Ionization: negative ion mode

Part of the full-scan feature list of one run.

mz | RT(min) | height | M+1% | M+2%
906.670 | 16.66 | 2.1e1 | - | -
926.239 | 16.66 | 1.7e1 | - | -
219.846 | 16.67 | 4.3e1 | - | -
101.932 | 16.67 | 3.7e1 | - | -
1053.761 | 16.67 | 1.8e1 | - | -
933.681 | 16.68 | 4.4e1 | - | -
793.633 | 16.68 | 4.2e1 | - | -
805.608 | 16.68 | 4.1e1 | - | -
1134.816 | 16.68 | 4.1e1 | - | -
1079.756 | 16.68 | 3.8e1 | - | -
164.835 | 16.68 | 3.6e1 | - | -
264.166 | 16.68 | 1.7e1 | - | -
911.668 | 16.68 | 5.1e1 | - | -
875.658 | 16.68 | 4.6e1 | - | -
928.687 | 16.68 | 3.3e1 | - | -
995.757 | 16.68 | 2.8e1 | - | -
924.660 | 16.68 | 2.6e1 | - | -
817.598 | 16.69 | 5.4e1 | - | -
861.627 | 16.69 | 3.3e1 | - | -
529.428 | 16.69 | 2.5e1 | - | -
1034.737 | 16.69 | 1.8e1 | - | -
1022.728 | 16.70 | 5.5e1 | - | -
945.690 | 16.70 | 5.2e1 | - | -
219.841 | 16.70 | 3.9e1 | - | -
667.520 | 16.70 | 3.2e1 | - | -
780.627 | 16.70 | 3.0e1 | - | -
325.180 | 16.70 | 2.5e1 | - | -
811.561 | 16.70 | 2.1e1 | - | -
1061.762 | 16.70 | 1.6e1 | - | -
625.509 | 16.70 | 1.5e1 | - | -
781.618 | 16.71 | 3.8e1 | - | -
926.658 | 16.71 | 3.5e1 | - | -
939.686 | 16.71 | 3.5e1 | - | -
960.665 | 16.71 | 2.4e1 | - | -
492.113 | 16.71 | 2.0e1 | - | -
249.150 | 16.71 | 1.9e1 | - | -
466.336 | 16.72 | 4.9e1 | - | -
406.265 | 16.72 | 3.7e1 | - | -
136.992 | 16.72 | 3.2e1 | - | -
627.439 | 16.73 | 4.3e1 | - | -
